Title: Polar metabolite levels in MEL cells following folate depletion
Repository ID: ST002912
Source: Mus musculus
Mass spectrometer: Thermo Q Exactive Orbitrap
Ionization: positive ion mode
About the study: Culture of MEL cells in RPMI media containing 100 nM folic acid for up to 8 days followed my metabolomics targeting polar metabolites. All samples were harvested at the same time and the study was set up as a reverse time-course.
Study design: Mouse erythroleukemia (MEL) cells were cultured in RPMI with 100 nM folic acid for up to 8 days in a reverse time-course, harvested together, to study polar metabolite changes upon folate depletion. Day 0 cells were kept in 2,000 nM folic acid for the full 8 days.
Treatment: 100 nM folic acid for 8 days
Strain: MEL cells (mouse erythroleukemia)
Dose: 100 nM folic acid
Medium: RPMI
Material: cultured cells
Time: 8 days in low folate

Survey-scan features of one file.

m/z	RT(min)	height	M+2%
156.029	8.71	1.0e6	-
190.035	8.71	9.4e5	-
145.049	8.71	8.4e5	-
330.102	8.71	7.7e5	-
228.071	8.71	7.5e5	-
276.191	8.73	3.0e6	-
274.092	8.73	2.3e6	-
302.070	8.73	1.9e6	3
198.097	8.75	1.9e7	-
713.066	8.75	8.4e6	83
711.069	8.75	7.3e6	-
180.087	8.75	5.0e6	-
709.072	8.75	4.1e6	-
338.050	8.75	2.9e6	-
338.341	8.75	2.8e6	-
74.096	8.75	2.7e6	-
340.047	8.75	2.4e6	-
226.128	8.75	2.0e6	-
336.053	8.75	1.5e6	-
285.047	8.75	1.3e6	-
349.117	8.75	1.2e6	-
444.056	8.75	1.2e6	-
177.043	8.75	9.1e5	-
287.043	8.75	8.0e5	-
707.074	8.75	7.4e5	-
342.044	8.77	9.7e5	-
717.060	8.79	3.7e6	46
203.053	8.79	3.6e6	-
130.050	8.79	1.3e6	-
497.059	8.79	8.2e5	-
439.064	8.81	9.8e5	-
156.077	8.82	2.9e7	-
120.065	8.82	2.4e7	-
165.088	8.82	1.3e7	-
440.060	8.82	4.1e6	16
124.999	8.82	2.7e6	-
102.055	8.82	2.3e6	-
74.060	8.82	1.4e6	-
446.053	8.82	1.3e6	-
110.071	8.82	1.2e6	-
118.079	8.82	1.1e6	-
448.050	8.82	1.1e6	-
499.056	8.82	9.0e5	-
501.053	8.82	8.8e5	-
132.065	8.86	4.6e7	-
336.087	8.86	9.4e6	5
446.159	8.86	7.4e6	6
258.128	8.86	3.9e6	-
296.065	8.86	3.4e6	-
125.076	8.86	2.8e6	-
184.073	8.86	2.7e6	-
258.222	8.86	2.7e6	-
445.162	8.86	2.4e6	-
258.247	8.86	1.7e6	-
258.084	8.86	1.5e6	-
458.123	8.86	1.3e6	-
305.083	8.86	1.2e6	-
98.984	8.86	1.0e6	-
550.133	8.86	9.1e5	-
164.085	8.86	7.7e5	-
385.153	8.88	9.5e5	-
261.167	8.88	9.5e5	-
258.110	8.90	1.6e9	1
441.162	8.90	1.1e7	3
259.107	8.90	4.9e6	-
523.198	8.90	3.2e6	-
526.197	8.90	2.0e6	-
397.646	8.90	2.0e6	-
269.094	8.90	1.5e6	-
380.112	8.90	1.0e6	-
522.202	8.90	9.0e5	-
71.073	8.90	8.4e5	-
362.083	8.92	2.7e7	2
361.087	8.92	7.4e6	-
261.175	8.92	7.7e5	-
262.102	8.94	1.7e7	-
284.106	8.94	1.6e7	-
537.194	8.94	6.0e6	4
261.604	8.94	4.2e6	-
283.109	8.94	3.8e6	-
258.087	8.94	2.6e6	-
132.077	8.94	2.1e6	-
257.996	8.94	1.9e6	-
515.212	8.96	2.7e7	4
280.091	8.96	1.6e7	-
258.091	8.96	4.1e6	-
258.218	8.97	1.9e6	-
768.120	8.97	1.0e6	-
258.075	8.97	9.2e5	-
397.153	8.99	1.5e6	-
132.065	9.01	1.4e8	1
86.060	9.01	5.0e6	-
146.165	9.01	2.5e6	-
114.055	9.01	2.4e6	-
281.095	9.01	1.7e6	-
258.080	9.01	1.3e6	-
258.136	9.01	1.1e6	-
94.062	9.05	1.7e6	-
90.055	9.09	2.2e7	-
129.066	9.09	1.5e7	-
696.141	9.09	1.3e6	-
217.129	9.13	3.1e6	-
230.095	9.13	1.6e6	-
348.070	9.20	1.2e7	-
237.108	9.20	1.2e6	-
664.116	9.28	3.4e7	7
146.092	9.28	7.0e6	-
123.055	9.28	4.7e6	-
332.561	9.28	4.4e6	-
74.096	9.28	2.5e6	-
686.098	9.28	1.2e6	-
73.790	9.28	1.1e6	-
104.107	9.31	2.5e7	-
169.058	9.31	5.6e6	-
147.066	9.31	8.5e5	-
281.061	9.33	8.2e5	-
130.050	9.35	2.4e8	-
84.044	9.35	1.4e7	-
147.070	9.35	4.2e6	-
101.071	9.35	3.4e6	-
147.082	9.35	3.1e6	-
147.067	9.35	1.5e6	-
147.076	9.39	6.6e8	1
148.073	9.39	5.4e6	-
171.076	9.39	9.7e5	-
130.043	9.39	8.6e5	-
131.047	9.39	8.3e5	-
147.085	9.43	2.0e6	-
130.045	9.43	1.5e6	-
147.028	9.43	1.4e6	-
130.057	9.43	7.5e5	-
473.119	9.47	3.9e6	4
129.018	9.47	2.5e6	-
440.133	9.47	1.8e6	-
126.022	9.47	1.4e6	-
134.064	9.50	6.2e6	-
155.043	9.50	5.3e6	-
420.107	9.50	4.8e6	4
95.013	9.50	1.2e6	-
133.061	9.54	1.5e8	1
116.034	9.54	1.2e7	-
87.055	9.54	7.9e6	-
74.024	9.54	1.2e6	-
134.058	9.54	1.1e6	-
159.029	9.54	9.3e5	-
493.110	9.56	2.1e6	5
177.039	9.58	6.0e7	1
141.018	9.58	1.1e7	-
194.066	9.58	8.1e6	-
90.055	9.58	5.7e6	-
251.069	9.58	3.7e6	-
129.018	9.58	3.4e6	-
372.044	9.58	1.7e6	-
74.096	9.58	1.4e6	-
104.071	9.58	1.1e6	-
377.087	9.58	7.8e5	-
361.057	9.60	2.8e6	4
199.021	9.62	1.8e7	1
375.040	9.62	3.9e6	12
132.065	9.62	3.4e6	-
375.053	9.62	2.8e6	3
551.073	9.62	2.5e6	13
567.050	9.62	1.8e6	-
383.038	9.62	1.8e6	-
391.018	9.62	1.3e6	-
214.995	9.62	1.2e6	-
364.056	9.62	9.4e5	-
284.028	9.62	9.4e5	-
360.060	9.62	8.1e5	-
308.076	9.65	3.4e6	-
378.083	9.65	2.8e6	-
308.062	9.65	9.2e5	-
162.022	9.65	7.9e5	-
311.094	9.67	1.0e7	7
308.091	9.69	6.2e8	4
179.048	9.69	3.4e6	-
76.022	9.69	1.8e6	-
233.059	9.69	1.6e6	-
76.039	9.69	1.6e6	-
162.076	9.69	1.4e6	-
252.071	9.69	1.2e6	-
425.044	9.69	1.0e6	-
399.144	9.71	1.8e7	4
346.046	9.71	1.1e6	-
330.072	9.73	6.5e6	5
615.174	9.73	3.7e6	-
298.096	9.73	2.0e6	-
523.147	9.77	1.6e6	-
252.108	9.77	9.5e5	-
106.050	9.80	2.6e7	-
216.063	9.80	2.2e7	-
102.055	9.80	1.4e7	-
491.157	9.80	7.1e6	3
148.066	9.80	4.5e6	-
399.129	9.80	3.5e6	-
76.039	9.80	3.4e6	-
513.139	9.80	1.7e6	-
198.053	9.80	1.2e6	-
238.045	9.80	9.1e5	-
184.073	9.84	1.1e9	1
125.000	9.84	2.5e6	-
148.014	9.84	1.1e6	-
98.984	9.84	9.7e5	-
265.111	9.84	8.0e5	-
367.139	9.86	3.9e7	2
148.060	9.88	8.2e8	1
84.044	9.88	1.7e7	-
206.055	9.88	5.1e6	-
131.053	9.88	4.0e6	-
184.063	9.88	3.7e6	-
185.071	9.88	3.6e6	-
184.140	9.88	2.2e6	-
184.059	9.88	1.8e6	-
353.108	9.88	1.3e6	-
222.029	9.88	1.0e6	-
131.034	9.88	1.0e6	-
184.088	9.88	1.0e6	-
86.096	9.88	9.4e5	-
184.056	9.88	9.1e5	-
317.083	9.90	1.8e6	13
262.050	9.92	1.1e7	5
148.054	9.92	5.0e6	-
148.067	9.92	4.9e6	-
154.074	9.92	3.2e6	-
149.058	9.92	2.7e6	-
148.050	9.92	1.4e6	-
170.042	9.92	1.0e6	-
148.119	9.92	8.7e5	-
74.096	9.96	2.6e6	-
184.007	9.96	1.6e6	-
148.011	9.96	1.4e6	-
211.056	9.96	7.9e5	-
88.039	9.99	1.6e6	-
176.103	9.99	1.3e6	-
345.105	9.99	8.6e5	-
280.102	10.03	1.4e7	2
262.092	10.03	2.1e6	-
336.140	10.03	7.5e5	-
357.122	10.05	4.9e6	2
134.045	10.07	4.0e7	1
116.034	10.07	3.9e6	-
88.039	10.07	3.9e6	-
184.083	10.07	1.9e6	-
139.055	10.07	1.5e6	-
74.024	10.07	1.0e6	-
156.077	10.07	9.7e5	-
428.036	10.11	9.3e6	3
74.096	10.11	2.9e6	-
489.114	10.16	3.2e6	3
339.070	10.18	8.5e6	1
348.070	10.20	7.6e5	-
315.058	10.26	8.9e5	-
608.089	10.30	1.7e7	5
245.113	10.30	7.6e6	-
204.087	10.30	5.3e6	-
615.154	10.30	1.9e6	6
630.071	10.30	1.6e6	-
625.115	10.30	1.1e6	-
138.055	10.30	8.9e5	-
205.082	10.30	7.7e5	-
422.036	10.30	7.4e5	1
324.059	10.32	1.1e6	-
166.071	10.34	8.0e5	-
260.053	10.41	3.0e6	-
262.103	10.43	8.8e5	-
276.119	10.43	7.6e5	-
231.097	10.53	6.0e6	-
349.054	10.53	1.5e6	2
241.031	10.57	1.2e6	-
249.045	10.57	8.5e5	-
335.073	10.84	1.7e6	3
243.026	10.95	1.5e6	-
261.037	10.95	1.2e6	-
260.197	10.95	8.0e5	-
570.998	11.07	1.1e7	16
546.999	11.07	2.1e6	16
627.948	11.07	1.4e6	17
123.040	11.07	8.1e5	-
508.003	11.08	4.8e7	3
529.972	11.08	1.9e7	15
287.063	11.10	8.6e6	2
545.949	11.10	9.2e5	4
551.954	11.10	8.7e5	14
428.036	11.12	2.4e6	-
348.070	11.12	1.2e6	-
212.095	11.14	9.2e6	5
186.016	11.14	2.6e6	-
136.062	11.14	1.2e6	-
405.009	11.20	4.6e6	3
422.036	11.20	2.5e6	2
584.088	11.22	3.9e6	5
291.129	11.28	2.0e6	1
191.066	11.30	1.2e6	-
744.082	11.30	1.1e6	-
123.055	11.33	1.7e6	-
261.037	11.41	1.7e6	-
225.016	11.41	1.5e6	-
127.039	11.41	7.9e5	-
427.095	11.43	4.8e6	8
278.063	11.43	1.4e6	3
375.114	11.45	4.8e6	2
431.102	11.45	1.7e6	7
243.026	11.45	9.6e5	-
242.641	11.49	5.1e6	-
187.000	11.49	1.2e6	-
203.150	11.61	3.2e6	-
467.997	11.80	2.5e6	3
489.966	11.80	2.0e6	15
407.086	11.84	1.3e6	3
146.165	11.88	7.7e5	-
613.158	11.92	3.8e7	10
307.083	11.92	5.9e6	-
616.161	11.92	3.0e6	9
635.141	11.92	2.1e6	10
619.166	11.92	8.6e5	10
277.103	11.94	1.0e6	-
263.087	12.03	8.8e5	-
249.071	12.07	8.3e5	-
502.002	12.17	8.5e6	3
484.975	12.17	7.0e6	3
506.944	12.17	5.4e6	15
547.972	12.17	2.4e6	14
523.971	12.17	1.7e6	11
444.031	12.17	8.4e5	-
341.003	12.23	2.2e6	3
322.992	12.23	1.7e6	3
238.092	12.27	1.2e6	-
297.056	12.27	1.0e6	15
256.030	12.30	1.6e6	12
215.016	12.30	7.9e5	-
189.160	12.42	2.9e6	-
483.992	12.46	4.7e6	3
505.960	12.48	2.5e6	14
116.071	12.66	1.1e6	-
133.097	12.66	7.5e5	-
357.249	12.73	1.2e6	-
161.128	12.77	5.2e6	-
146.165	12.89	8.0e5	-
306.075	12.93	2.2e6	4
144.102	12.93	1.4e6	-
523.998	13.15	3.4e6	3
545.966	13.15	1.4e6	15
563.977	13.15	8.4e5	15
455.081	13.25	9.4e5	4
714.809	13.25	9.0e5	-
714.642	13.30	1.1e6	-
714.893	13.30	7.6e5	-
714.726	13.42	1.1e6	-
714.559	13.42	1.0e6	-
74.096	13.47	2.9e6	-
147.113	13.55	1.6e6	-
147.113	13.75	4.7e6	-
144.982	13.75	1.1e6	-
246.181	13.77	3.7e6	-
130.086	13.77	1.0e6	-
155.127	13.80	3.4e6	-
137.103	13.80	8.0e5	-
74.096	13.85	3.9e6	-
74.096	13.92	3.6e6	-
74.096	13.97	3.8e6	-
175.119	14.02	9.3e6	-
127.098	14.22	9.2e5	-
175.111	14.27	9.3e5	-
130.097	14.29	2.6e6	-
175.127	14.29	7.6e5	-
176.116	14.34	1.6e6	-
197.101	14.34	1.0e6	-
175.119	14.37	1.2e8	-
74.096	14.37	4.6e6	-
130.097	14.37	3.0e6	-
127.098	14.37	2.2e6	-
349.230	14.37	1.1e6	-
185.127	14.39	1.0e7	-
146.165	14.39	2.7e6	-
74.096	14.71	4.1e6	-
152.047	14.86	8.9e5	-
74.096	15.06	4.3e6	-
74.096	15.11	4.0e6	-
74.096	15.26	4.2e6	-
74.096	15.49	4.6e6	-
175.119	15.59	1.2e6	-
74.096	15.61	4.0e6	-
74.096	15.79	4.1e6	-
74.096	15.99	4.1e6	-
74.096	16.24	3.8e6	-
74.096	16.34	4.1e6	-
74.096	16.49	4.1e6	-
74.096	16.62	4.7e6	-
74.096	16.70	3.9e6	-
74.096	16.80	3.6e6	-
74.096	17.12	4.4e6	-
158.165	17.15	8.3e5	-
74.096	17.37	3.9e6	-
74.096	17.53	3.7e6	-
74.096	17.88	4.0e6	-
74.096	18.00	3.8e6	-
74.096	18.10	3.6e6	-
74.096	18.23	3.8e6	-
74.096	18.43	3.5e6	-
128.953	18.53	8.5e5	-
